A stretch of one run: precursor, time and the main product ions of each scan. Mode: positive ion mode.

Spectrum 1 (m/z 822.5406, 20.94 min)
822.536:100|782.576:8|766.455:3|765.463:5|764.469:18|764.028:3|763.702:2|763.469:36
639.476:5|621.505:4|543.403:5|223.089:3|162.954:9|86.095:6

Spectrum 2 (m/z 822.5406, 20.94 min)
765.463:7|763.465:6|603.522:6|601.530:5|517.331:6|277.287:5|227.199:7|223.082:7
164.953:17|164.149:10|162.954:100|123.116:14|122.103:12|86.096:63

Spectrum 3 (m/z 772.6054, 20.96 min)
772.607:100|715.591:1|713.550:1|698.569:3|686.541:5|685.538:21|427.399:1|407.311:2
339.203:1|133.100:1|69.070:1

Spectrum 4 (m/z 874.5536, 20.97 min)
874.555:11|808.577:14|807.568:72|806.565:100|747.492:8|624.499:5|623.492:4|597.501:4
577.449:5|417.330:3|291.730:7|262.226:3|146.979:11|86.096:9

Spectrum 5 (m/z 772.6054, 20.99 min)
772.605:100|729.611:1|713.526:2|698.566:2|694.457:1|687.542:4|687.240:1|686.534:5
685.534:16|445.342:1|327.290:2|303.220:1|131.067:1|102.053:1

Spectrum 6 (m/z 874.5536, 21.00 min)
874.556:19|809.583:7|808.575:25|807.568:45|806.699:3|806.566:100|795.555:4|791.836:8
749.491:4|747.490:9|623.501:3|147.987:2|146.982:13|86.096:10

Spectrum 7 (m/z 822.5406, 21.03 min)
822.542:100|765.468:9|764.465:16|764.339:1|764.230:6|763.932:3|763.475:10|566.445:3
545.381:1|525.412:4|277.213:9|224.084:13|162.954:13

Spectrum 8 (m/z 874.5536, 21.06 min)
874.560:45|829.611:5|809.583:2|808.579:32|808.071:3|807.570:77|807.498:4|807.419:8
806.564:100|750.627:7|601.525:4|576.514:10|483.392:5|263.269:3

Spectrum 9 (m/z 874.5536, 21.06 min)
807.570:14|806.563:24|748.496:21|747.493:35|624.502:17|623.497:44|385.344:9|265.168:8
189.163:8|146.981:100|89.059:8|86.096:12|83.086:10|71.073:10

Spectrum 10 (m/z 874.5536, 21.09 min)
874.552:26|809.574:8|808.566:19|808.051:2|807.568:73|806.567:100|765.520:13|623.499:8
604.542:5|602.503:4|562.369:6|446.890:4|209.084:5|113.096:13

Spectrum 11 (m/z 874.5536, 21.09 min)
808.570:20|807.569:53|806.565:64|748.488:20|747.491:37|624.496:24|623.501:43|263.232:21
184.074:23|146.980:100|107.084:15|87.098:17|86.097:53|81.068:15

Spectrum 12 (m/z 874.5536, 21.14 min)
874.553:29|859.705:5|810.582:3|809.590:3|808.572:20|807.856:3|807.570:61|806.566:100
747.501:10|601.510:4|551.509:2|493.097:3|361.306:11|275.261:5

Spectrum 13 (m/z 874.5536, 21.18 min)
874.554:46|810.992:3|809.573:2|809.494:5|808.570:25|807.569:71|807.084:3|806.567:100
747.489:6|623.500:10|603.461:4|146.980:6|139.111:3|133.084:6

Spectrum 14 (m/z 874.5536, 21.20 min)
874.549:47|856.591:4|809.573:9|808.572:15|807.570:42|806.565:100|747.487:15|740.624:3
624.498:2|616.503:2|438.351:4

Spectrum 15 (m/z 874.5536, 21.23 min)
874.554:17|808.570:21|807.570:82|806.566:100|761.600:4|748.496:6|747.493:7|655.520:3
624.503:7|623.499:10|575.506:11|447.353:3|374.314:4|86.096:4

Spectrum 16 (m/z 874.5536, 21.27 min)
874.551:33|831.605:6|808.571:17|807.569:58|806.565:100|748.500:7|747.492:19|577.513:6
357.076:9|300.118:5|289.288:6|186.162:5|97.099:12|86.096:9

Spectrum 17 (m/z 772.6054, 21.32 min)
772.604:100|730.640:3|717.501:3|699.566:2|698.573:1|691.601:1|689.516:5|686.534:7
685.535:15|504.356:2|502.343:2|464.397:2|415.289:1|407.309:1

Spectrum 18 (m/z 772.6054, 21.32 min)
772.611:11|699.572:6|698.570:22|689.507:17|687.541:16|686.537:40|685.537:100|498.383:5
494.371:5|319.220:7|200.127:6|165.108:7|113.058:6|57.034:14

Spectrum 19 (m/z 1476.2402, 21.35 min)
1476.237:5|740.630:13|739.627:46|738.624:100

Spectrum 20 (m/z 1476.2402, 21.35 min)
740.629:12|739.628:56|738.624:100|500.393:3|474.380:4|236.148:3

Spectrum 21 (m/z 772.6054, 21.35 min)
772.606:100|698.564:5|689.512:4|686.546:6|685.604:4|685.539:28|669.539:3|612.513:5
492.342:7|455.334:5|280.230:9|101.060:1

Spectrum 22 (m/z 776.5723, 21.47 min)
776.578:100|718.506:1|691.521:3|690.578:2|690.511:3|690.370:1|689.507:6|591.352:2

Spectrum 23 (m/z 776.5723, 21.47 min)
719.503:5|396.380:7|238.154:22|236.184:2|236.145:44|95.087:17|86.097:100

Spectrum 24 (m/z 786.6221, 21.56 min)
786.623:11|713.586:10|712.584:25|701.561:14|700.554:72|699.553:100|419.312:8|417.297:10
186.077:11|185.076:19|184.073:90|113.058:8|86.096:7|85.027:7

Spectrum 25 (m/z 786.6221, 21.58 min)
786.624:7|713.586:10|712.582:22|701.558:14|700.556:50|699.553:100|418.300:7|417.295:6
186.077:14|185.076:22|184.073:72|113.059:12|86.096:6|60.081:3

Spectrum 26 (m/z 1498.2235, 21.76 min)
764.641:9|763.611:2|762.611:12|761.610:58|760.606:100|738.623:7|686.564:4|674.541:8
673.537:32

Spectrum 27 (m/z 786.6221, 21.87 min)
786.622:9|714.592:2|713.588:10|712.584:14|702.561:3|701.560:14|700.556:58|699.553:100
446.359:2|417.296:5|395.314:3|185.075:3|184.073:10|113.059:3

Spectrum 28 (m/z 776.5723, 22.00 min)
705.551:19|704.538:31|691.500:14|690.509:30|689.506:100|597.483:26|522.394:16|521.414:20
391.027:12|227.199:15|142.121:32|89.059:20|86.095:24|67.054:13

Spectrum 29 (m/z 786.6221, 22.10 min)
786.623:100|712.583:2|701.560:1|700.557:4|699.553:15|419.314:1|185.075:2|184.074:5

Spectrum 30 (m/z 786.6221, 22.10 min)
786.620:10|714.590:3|713.588:10|712.584:14|702.564:3|701.560:17|700.557:54|699.554:100
418.301:3|417.297:5|185.075:3|184.073:21|113.059:6|57.034:3

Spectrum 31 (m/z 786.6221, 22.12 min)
786.620:8|713.588:10|712.585:15|702.562:4|701.561:13|700.557:64|699.555:100|419.313:3
417.297:3|415.282:4|186.079:3|185.077:4|184.073:19|113.059:2

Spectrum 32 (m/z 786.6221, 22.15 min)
786.623:100|712.584:2|701.561:1|700.555:4|699.552:15|419.307:1|185.075:2|184.073:4

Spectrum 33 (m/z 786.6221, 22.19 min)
786.620:9|714.589:2|713.587:8|712.585:17|701.560:13|700.557:62|699.554:100|419.312:3
415.281:5|393.301:3|185.076:3|184.073:13|113.058:5

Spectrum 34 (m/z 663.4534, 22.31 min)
552.333:7|551.324:8|497.273:7|496.268:42|495.266:100|440.204:30|439.202:60|384.145:6
383.142:13|327.077:10|251.045:10|216.031:4|147.114:7|57.070:24

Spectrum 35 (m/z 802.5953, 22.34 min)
802.592:100|747.489:16|744.534:3|718.534:2|717.530:5|716.719:2|716.531:4|715.524:17
623.503:4|618.452:4|576.497:5|575.496:3|517.384:3|86.097:9

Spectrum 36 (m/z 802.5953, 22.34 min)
747.490:11|728.562:6|717.526:14|716.530:13|715.527:14|623.501:75|601.519:35|485.249:8
465.237:11|247.242:7|146.981:100|133.084:6|86.096:40|55.053:9

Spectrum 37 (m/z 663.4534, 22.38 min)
552.332:6|551.329:11|497.273:5|496.268:36|495.266:100|440.204:16|439.202:39|427.852:6
384.141:8|383.142:12|328.078:4|327.079:10|251.044:3|57.070:33

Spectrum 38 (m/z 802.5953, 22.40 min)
802.596:100|770.628:1|747.491:10|746.580:1|717.541:3|716.528:4|715.526:13|701.536:3
623.501:7|601.498:1|565.070:3|462.324:1|146.981:2|86.096:4

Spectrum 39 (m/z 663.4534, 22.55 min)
552.328:17|551.326:8|497.271:4|496.268:60|495.266:100|440.208:13|439.203:62|384.141:12
383.141:7|363.166:4|327.077:11|240.229:6|60.043:8|57.070:20

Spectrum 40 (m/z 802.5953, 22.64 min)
802.594:100|770.611:2|747.491:24|743.494:2|718.528:5|716.532:12|715.526:26|699.529:2
623.500:10|547.397:8|440.406:2|431.258:4|259.248:1|86.096:4

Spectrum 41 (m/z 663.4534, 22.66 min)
551.329:24|497.271:5|496.268:37|495.486:4|495.265:100|440.205:34|439.203:70|384.141:7
383.141:19|365.174:4|363.170:6|327.079:5|251.044:4|57.070:15

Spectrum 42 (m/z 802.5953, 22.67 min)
802.593:100|748.233:1|747.492:30|735.578:5|735.352:2|717.533:1|716.530:12|715.525:21
623.534:1|623.501:5|592.501:2|169.123:2|157.157:3|86.096:9

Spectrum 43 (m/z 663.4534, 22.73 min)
566.429:7|551.325:16|497.271:11|496.269:43|495.264:100|441.203:9|440.205:30|439.202:83
384.147:7|383.139:29|327.077:6|319.243:6|132.079:5|57.070:28

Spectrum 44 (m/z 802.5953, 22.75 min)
802.595:100|759.453:2|747.492:34|743.569:1|728.555:2|717.523:4|716.531:12|715.530:14
623.506:9|523.359:2|475.374:4|411.303:1|146.982:2|86.097:3

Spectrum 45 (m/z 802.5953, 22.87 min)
802.594:100|747.492:21|717.525:5|716.528:8|715.526:19|699.529:4|623.502:5|523.380:3
507.405:4|502.325:3|495.400:4|437.304:2|146.979:6|86.097:2

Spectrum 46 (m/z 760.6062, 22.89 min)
760.603:6|687.568:11|686.567:17|675.542:22|674.539:60|673.537:100|502.410:71|500.396:6
498.378:23|484.396:8|417.294:6|391.282:8|236.149:22|113.058:7

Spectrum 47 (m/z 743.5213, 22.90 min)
743.529:3|672.558:3|659.521:2|465.291:3|464.285:35|463.282:100|442.180:3|439.823:4
356.226:18|355.224:46|327.191:3|180.100:2|71.085:3|57.070:3

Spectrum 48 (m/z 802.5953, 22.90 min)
802.596:100|747.496:21|737.408:2|728.598:2|716.528:11|716.476:2|715.582:4|715.528:21
700.522:2|623.506:3|146.980:6|140.092:7|97.074:5|86.096:12

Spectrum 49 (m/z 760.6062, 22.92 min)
760.604:5|687.571:11|686.568:19|675.542:16|674.540:55|673.538:100|502.411:23|500.393:4
498.380:6|484.395:5|417.295:7|391.281:5|236.149:13|113.059:8

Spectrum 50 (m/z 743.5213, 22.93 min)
743.522:100|715.522:3|576.506:2|576.382:3|575.498:6|574.399:2|507.363:2|465.288:2
464.284:16|463.281:32|412.289:12|411.287:19|356.226:7|355.224:29

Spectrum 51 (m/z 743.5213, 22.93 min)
743.521:5|727.554:4|466.289:4|465.294:11|464.286:43|463.282:100|412.286:3|411.286:8
357.229:2|356.226:15|355.223:67|301.182:2|235.128:6|109.063:7

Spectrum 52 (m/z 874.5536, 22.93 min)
874.552:42|809.576:4|808.570:7|807.566:86|806.568:100|764.489:2|749.498:5|747.489:9
623.517:3|617.372:8|146.983:14

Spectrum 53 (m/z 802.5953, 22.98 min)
802.593:100|747.492:50|746.481:2|743.574:1|729.099:2|727.546:2|717.529:2|716.532:11
715.523:21|623.503:15|504.333:2|146.980:7|111.080:6|86.095:2

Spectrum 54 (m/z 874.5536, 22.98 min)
874.552:31|808.573:12|807.572:46|806.563:100|748.496:6|747.490:5|649.334:2|624.501:3
623.495:2|81.069:9

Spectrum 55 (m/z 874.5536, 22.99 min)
809.586:12|808.575:15|807.571:54|806.563:58|749.496:32|748.496:31|747.491:100|624.501:49
623.499:96|526.334:12|263.232:18|146.982:93|95.087:13|86.096:62

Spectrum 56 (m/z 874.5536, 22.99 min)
601.691:5|147.983:29|146.981:100|135.116:11|133.100:7|107.084:16|95.088:5|87.100:10
86.095:60|83.083:17|71.083:7|71.074:8|69.068:25|55.056:6

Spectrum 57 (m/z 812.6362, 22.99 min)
812.636:100|739.600:15|738.635:2|738.591:1|725.771:1|725.564:17|725.496:5|711.536:9
687.522:4|611.370:2|467.299:13

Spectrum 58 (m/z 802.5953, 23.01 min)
802.594:100|759.601:2|747.491:50|746.478:2|744.517:1|716.682:2|716.537:4|715.526:11
647.439:4|623.498:15|577.460:3|86.096:3

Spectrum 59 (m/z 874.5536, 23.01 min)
874.547:28|809.575:3|808.576:19|807.635:3|807.567:57|806.566:100|806.443:3|806.290:8
747.493:5|624.505:7|623.504:6|601.518:6|463.282:5|146.983:4

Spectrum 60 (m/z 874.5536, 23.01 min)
808.564:16|807.565:41|806.568:74|749.500:12|748.495:52|747.488:86|625.508:12|624.502:67
623.499:98|502.325:10|266.255:12|146.981:100|86.096:38|56.050:23

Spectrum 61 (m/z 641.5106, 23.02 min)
641.837:1|641.510:100|641.447:11|641.380:3

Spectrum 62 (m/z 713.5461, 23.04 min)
713.545:100|679.491:3|585.442:1|518.304:1|435.302:2|434.310:12|433.307:12|376.240:5
375.231:9|374.229:1|339.290:4|165.147:1

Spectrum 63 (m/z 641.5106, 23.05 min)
641.512:100|361.272:3

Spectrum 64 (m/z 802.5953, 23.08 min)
802.594:100|747.490:28|744.531:3|729.568:2|728.556:2|718.525:3|717.533:3|717.166:1
716.526:7|715.526:10|623.502:8|542.787:2|146.983:2|86.094:8

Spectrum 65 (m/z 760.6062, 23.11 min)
760.606:8|687.571:11|686.568:19|675.544:19|674.539:62|673.538:100|502.409:85|500.397:7
498.377:43|484.402:12|480.368:11|417.296:11|395.312:7|236.148:11

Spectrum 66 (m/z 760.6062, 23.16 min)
760.606:100|743.559:3|687.572:3|674.541:7|673.538:19|591.492:2|573.497:2|505.364:2
502.430:3|480.364:3|441.297:3|184.074:2|179.139:2|89.059:3

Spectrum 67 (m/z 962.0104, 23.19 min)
962.005:9|895.738:5|846.685:5|814.645:7|611.471:5|604.529:5|599.509:6|493.385:11
484.515:11|482.513:45|481.508:100|461.356:6|303.262:6|263.240:6

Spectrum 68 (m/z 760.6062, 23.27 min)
760.605:100|686.570:4|674.536:3|673.541:13|504.360:2|500.392:2|481.268:4|478.243:3
370.310:2|294.140:2|253.119:3|236.148:3|121.027:4|101.071:3

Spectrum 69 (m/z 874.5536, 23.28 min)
874.545:40|843.701:7|809.564:7|808.570:20|807.569:86|806.566:100|747.490:13|623.507:10
593.501:15|587.463:9|577.509:7|524.308:10|247.206:12|146.979:6

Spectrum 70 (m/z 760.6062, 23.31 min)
760.605:100|745.546:2|674.538:10|673.536:16|506.396:2|502.417:4|481.267:6|420.345:3
393.294:3|355.202:3|279.231:2|184.072:5|169.119:4|126.134:5

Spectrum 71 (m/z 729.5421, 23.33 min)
729.542:100|724.280:1|717.222:1|589.522:1|449.299:2

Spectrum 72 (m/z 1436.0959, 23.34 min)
1436.092:100|967.718:2|731.559:3|730.545:26|729.543:82|393.281:2

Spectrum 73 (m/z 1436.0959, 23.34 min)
732.551:4|731.550:15|730.546:48|729.543:100

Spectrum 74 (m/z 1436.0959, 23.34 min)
732.550:3|731.548:15|730.546:59|729.542:100

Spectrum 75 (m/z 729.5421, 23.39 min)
729.545:100|711.537:1|451.301:2|450.292:3|449.305:5|431.287:2|414.324:3|396.228:1
311.234:2|253.158:6|55.018:5

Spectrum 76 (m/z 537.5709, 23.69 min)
537.572:100|452.292:1|299.304:10|297.282:3|282.277:9|270.310:2|242.286:3|121.103:1
57.071:7

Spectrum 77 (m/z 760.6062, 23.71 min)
687.572:9|686.565:20|675.543:16|674.541:55|673.538:100|502.410:82|500.395:9|498.378:21
484.399:20|480.367:8|391.284:10|236.150:27|184.073:11|113.060:8

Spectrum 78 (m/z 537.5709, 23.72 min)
537.570:100|523.419:4|520.522:2|299.303:3|284.274:2|283.280:3|282.277:13|281.294:5
242.282:3|225.186:3|201.174:3|97.100:3|71.085:1|57.071:6

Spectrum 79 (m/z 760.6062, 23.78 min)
760.604:100|706.825:2|686.572:2|675.540:8|674.536:4|673.534:7|657.547:2|479.252:5
464.286:2|375.302:2|232.237:4|184.074:3|102.073:2|59.061:2

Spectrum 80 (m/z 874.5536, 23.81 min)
807.567:20|806.565:39|748.496:21|747.491:66|624.500:16|623.500:100|601.518:36|354.332:15
260.243:25|147.984:21|146.982:98|135.118:15|133.100:20|86.097:48

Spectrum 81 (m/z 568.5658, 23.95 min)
568.570:62|555.417:7|552.564:37|551.564:20|550.555:100|532.538:8|371.725:5|302.301:31
285.296:52|284.293:16|266.283:8|154.098:7|57.072:6

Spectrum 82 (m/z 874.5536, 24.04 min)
874.557:25|860.673:4|808.584:6|807.803:5|807.566:71|806.565:100|747.487:11|719.541:4
719.180:4|623.496:6|604.474:8|579.438:8|578.518:5|146.983:8

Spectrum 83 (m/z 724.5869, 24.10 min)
689.545:4|671.540:3|410.312:12|409.310:20|393.311:5|392.302:42|391.299:100|363.268:4
281.238:3|279.235:4|269.190:4|268.180:3|267.171:7|125.131:3

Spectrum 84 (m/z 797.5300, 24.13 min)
797.530:100|780.757:4|755.599:5|729.545:6|520.415:4|519.355:8|517.289:12|486.258:5
285.255:4|221.081:8|203.181:6|197.078:5|196.073:6|147.114:3

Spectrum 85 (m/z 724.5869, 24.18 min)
724.585:5|672.532:4|447.284:8|409.309:15|393.309:6|392.302:26|391.299:100|377.306:5
364.271:6|363.304:7|249.162:9|126.134:5|120.050:5|69.071:7

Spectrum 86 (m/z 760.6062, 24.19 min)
760.606:100|744.113:2|743.591:2|674.540:4|673.537:10|504.366:1|501.399:2|481.348:3
479.259:2|393.294:2|369.300:2|337.211:3|325.206:3|192.157:2

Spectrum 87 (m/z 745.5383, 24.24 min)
745.546:100|730.544:11|713.568:6|626.533:10|468.381:7|466.288:7|463.281:34|413.301:8
355.227:8|322.243:7|281.045:11|265.270:9|219.111:9|194.118:11

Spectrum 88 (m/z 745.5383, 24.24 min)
730.543:35|729.541:24|687.495:27|521.319:26|465.372:26|465.296:44|464.283:56|463.280:87
449.301:60|447.286:17|427.319:100|356.225:24|355.224:99|237.161:17

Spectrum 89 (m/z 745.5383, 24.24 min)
535.332:36|521.324:100|464.285:31|463.281:69|447.288:27|428.318:29|416.313:30|355.223:81
194.097:48|161.131:28|149.053:35|91.052:39|73.063:35|71.085:52

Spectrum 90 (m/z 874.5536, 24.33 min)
874.553:29|830.640:4|809.573:4|808.576:21|807.568:73|806.567:100|778.430:8|747.496:10
578.523:14|577.515:4|457.330:5|311.276:6|211.094:8|152.092:8

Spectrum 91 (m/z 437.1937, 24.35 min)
437.193:100|263.163:15

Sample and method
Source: Tolypocladium inflatum
MS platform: 6545 Q-TOF LC/MS
Preparation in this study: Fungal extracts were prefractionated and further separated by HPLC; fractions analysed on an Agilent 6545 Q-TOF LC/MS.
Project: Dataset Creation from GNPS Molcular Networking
